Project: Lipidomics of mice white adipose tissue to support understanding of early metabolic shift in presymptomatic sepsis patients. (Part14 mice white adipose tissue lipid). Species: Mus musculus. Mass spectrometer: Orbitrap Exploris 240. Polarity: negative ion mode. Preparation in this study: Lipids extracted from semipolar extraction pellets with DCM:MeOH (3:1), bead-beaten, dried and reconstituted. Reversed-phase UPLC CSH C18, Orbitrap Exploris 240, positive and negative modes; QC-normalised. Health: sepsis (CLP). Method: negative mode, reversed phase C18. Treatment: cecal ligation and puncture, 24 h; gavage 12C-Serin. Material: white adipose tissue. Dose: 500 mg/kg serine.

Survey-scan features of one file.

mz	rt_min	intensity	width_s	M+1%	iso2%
937.091	4.88	1.3e5	3	-	-
928.065	4.88	1.2e5	3	-	-
695.130	4.90	4.5e5	5	46	37
704.026	4.90	3.9e5	5	57	102
714.054	4.90	3.6e5	4	51	52
878.033	4.90	1.1e5	10	-	-
708.021	4.91	1.5e5	4	-	-
695.994	4.91	1.2e5	3	53	-
870.007	4.93	1.7e5	8	-	-
966.989	4.94	1.5e5	5	63	-
800.142	4.94	1.5e5	7	-	-
806.135	4.95	4.2e5	5	74	48
699.095	4.95	2.9e5	5	-	-
963.990	4.95	1.5e5	5	75	-
881.036	4.95	1.4e5	5	-	-
788.147	4.95	1.2e5	7	-	-
934.066	4.96	1.1e6	4	61	54
779.115	4.96	7.2e5	5	68	88
940.089	4.96	6.9e5	5	53	-
857.131	4.96	6.7e5	5	83	67
938.089	4.96	5.9e5	5	92	-
948.118	4.96	3.5e5	4	76	52
930.060	4.96	3.5e5	6	69	58
921.003	4.96	2.9e5	3	-	-
922.037	4.96	2.7e5	6	-	-
871.008	4.96	2.5e5	6	70	50
974.021	4.96	2.2e5	5	93	107
939.012	4.96	1.9e5	5	52	-
828.095	4.96	1.6e5	6	52	47
928.982	4.96	1.6e5	5	-	-
787.147	4.96	1.5e5	5	-	-
920.167	4.96	1.3e5	3	69	-
581.050	4.96	1.3e5	5	57	-
984.050	4.96	1.3e5	4	-	-
653.090	4.96	1.2e5	5	-	-
926.984	4.96	1.2e5	5	-	-
951.062	4.96	1.2e5	4	-	-
638.833	4.96	1.2e5	13	-	-
877.113	4.97	5.6e5	5	70	72
912.018	4.97	2.9e5	5	67	-
869.009	4.97	2.9e5	7	-	-
818.066	4.97	2.8e5	7	59	93
700.095	4.97	2.4e5	4	53	-
965.990	4.97	1.8e5	6	-	-
879.038	4.97	1.8e5	5	-	-
937.013	4.97	1.5e5	6	68	-
693.495	4.97	1.2e5	7	-	-
808.036	4.98	1.8e5	8	60	99
799.140	4.98	1.7e5	8	-	-
812.032	4.98	1.3e5	3	-	-
990.026	4.99	1.6e5	6	54	86
817.157	4.99	1.5e5	13	-	-
920.033	5.03	2.5e5	5	59	-
566.442	5.04	1.3e5	5	37	-
221.889	5.06	1.3e5	19	-	-
848.057	5.07	1.7e5	8	71	102
858.087	5.07	1.4e5	10	79	62
927.971	5.13	1.2e5	6	91	-
803.104	5.14	2.1e5	5	71	64
929.969	5.14	1.6e5	5	80	66
953.122	5.15	2.4e5	6	85	94
849.111	5.15	1.5e5	5	73	59
999.130	5.16	1.3e5	5	62	79
778.044	5.17	2.8e5	5	65	102
782.041	5.17	1.8e5	6	60	38
563.130	5.18	9.3e5	4	51	38
764.037	5.18	5.8e5	5	57	59
788.073	5.18	5.5e5	5	61	77
769.147	5.18	2.9e5	5	67	44
720.078	5.18	2.7e5	7	54	-
798.101	5.18	2.4e5	5	49	36
502.138	5.18	1.6e5	75	32	63
686.060	5.18	1.5e5	6	-	-
653.180	5.18	1.2e5	4	-	-
728.108	5.19	9.9e5	5	58	63
695.995	5.19	9.7e5	7	52	57
718.047	5.19	9.6e5	5	28	11
693.997	5.19	8.5e5	7	50	-
667.135	5.19	8.0e5	7	58	56
738.135	5.19	5.4e5	5	67	43
712.059	5.19	3.3e5	6	56	-
756.006	5.19	2.9e5	5	49	42
727.032	5.19	2.6e5	6	45	48
754.008	5.19	2.4e5	6	62	-
709.181	5.19	2.3e5	6	47	34
662.083	5.19	2.0e5	5	-	-
579.161	5.19	1.6e5	5	49	-
745.112	5.19	1.6e5	6	69	64
663.084	5.19	1.5e5	5	69	-
719.081	5.19	1.3e5	5	-	-
688.057	5.19	1.3e5	6	-	-
623.168	5.19	1.2e5	4	51	-
687.060	5.19	1.1e5	6	-	-
789.144	5.20	9.9e5	5	70	59
671.099	5.20	4.6e5	5	63	42
702.030	5.20	3.2e5	6	53	-
914.009	5.20	3.1e5	5	65	-
774.065	5.20	2.3e5	5	58	48
461.116	5.20	2.1e5	7	33	27
916.007	5.21	3.4e5	5	63	44
924.050	5.21	1.8e5	5	79	88
255.822	5.21	1.8e5	76	-	-
722.079	5.21	1.7e5	6	-	-
903.980	5.21	1.3e5	5	-	-
239.949	5.23	2.2e5	72	-	-
261.892	5.23	2.0e5	22	-	-
996.095	5.23	1.3e5	5	78	92
409.311	5.23	1.3e5	4	-	-
212.911	5.23	1.2e5	4	-	-
906.978	5.23	1.2e5	5	-	-
229.920	5.24	2.2e5	70	-	-
209.834	5.24	2.0e5	31	-	-
263.889	5.24	1.4e5	24	-	-
544.173	5.25	1.1e5	5	-	-
299.002	5.27	2.0e5	78	-	-
818.066	5.28	1.4e5	14	-	-
838.010	5.29	6.0e5	5	67	103
829.980	5.29	3.7e5	4	43	51
755.114	5.29	2.9e5	4	52	45
829.117	5.29	2.6e5	3	70	-
774.040	5.29	2.2e5	3	-	-
850.037	5.29	2.2e5	6	57	65
776.037	5.29	2.0e5	3	-	-
775.040	5.29	1.9e5	3	-	-
848.040	5.29	1.9e5	5	72	-
825.548	5.29	1.3e5	7	-	-
249.978	5.30	4.5e5	80	-	-
827.982	5.30	3.1e5	4	57	-
352.853	5.30	2.5e5	2	-	-
905.050	5.30	1.8e5	4	-	-
420.841	5.30	1.4e5	7	-	-
294.885	5.30	1.2e5	60	-	-
902.114	5.31	2.6e5	7	-	-
903.979	5.31	2.2e5	5	-	-
819.066	5.31	1.3e5	14	-	-
918.029	5.31	1.2e5	8	-	-
891.008	5.32	4.8e5	5	61	97
831.113	5.32	4.7e5	6	66	-
802.121	5.32	3.5e5	5	46	-
203.074	5.32	3.0e5	5	-	-
903.115	5.32	2.9e5	6	85	-
905.978	5.32	2.5e5	6	-	-
201.071	5.32	2.0e5	5	-	-
938.044	5.32	1.6e5	6	72	83
919.029	5.32	1.3e5	6	-	-
231.931	5.32	1.3e5	5	-	-
897.019	5.32	1.3e5	6	-	-
203.087	5.34	7.5e5	6	-	-
876.039	5.34	6.2e5	6	78	-
866.008	5.34	5.3e5	5	69	-
815.141	5.34	4.3e5	5	67	64
901.039	5.34	3.5e5	6	76	60
824.545	5.34	3.1e5	6	-	-
895.013	5.34	2.6e5	6	-	-
906.978	5.34	2.5e5	5	90	-
928.013	5.34	2.4e5	6	63	95
654.090	5.34	2.1e5	4	-	-
946.019	5.34	1.9e5	6	91	70
828.153	5.34	1.5e5	6	-	-
956.048	5.34	1.4e5	6	-	-
835.110	5.34	1.3e5	5	-	-
833.035	5.35	5.4e5	5	65	68
653.087	5.35	2.7e5	5	-	-
904.981	5.35	1.3e5	6	-	-
729.177	5.36	2.1e5	22	72	-
804.120	5.36	1.5e5	5	65	-
745.550	5.37	3.5e5	5	43	-
201.802	5.37	1.3e5	14	-	-
313.968	5.37	1.3e5	31	-	-
799.141	5.37	1.2e5	17	-	-
809.037	5.37	1.1e5	10	-	-
257.819	5.39	1.9e5	72	-	-
808.037	5.40	1.5e5	18	-	-
924.056	5.42	1.9e5	8	84	88
934.082	5.42	1.3e5	6	79	67
1020.018	5.45	6.0e5	6	70	62
1438.303	5.45	3.2e5	5	109	-
785.180	5.45	2.8e5	6	68	61
1038.078	5.45	2.0e5	6	96	70
837.045	5.45	1.8e5	7	58	52
835.047	5.45	1.8e5	7	-	-
1450.331	5.45	1.5e5	4	65	46
872.053	5.45	1.5e5	7	86	103
741.213	5.45	1.5e5	5	64	48
1428.272	5.45	1.2e5	5	130	-
842.127	5.47	7.5e5	5	71	47
1030.047	5.47	7.0e5	7	65	45
1028.049	5.47	6.3e5	7	92	-
1009.137	5.47	5.8e5	6	56	48
803.105	5.47	5.3e5	5	78	73
1007.148	5.47	4.9e5	6	92	-
1018.020	5.47	4.8e5	5	87	-
956.152	5.47	4.1e5	6	84	88
929.132	5.47	3.6e5	5	69	91
820.074	5.47	2.9e5	7	59	-
845.076	5.47	2.8e5	6	53	67
846.154	5.47	2.5e5	6	69	78
297.047	5.47	2.5e5	6	-	-
830.104	5.47	1.7e5	7	-	-
810.037	5.47	1.6e5	20	-	-
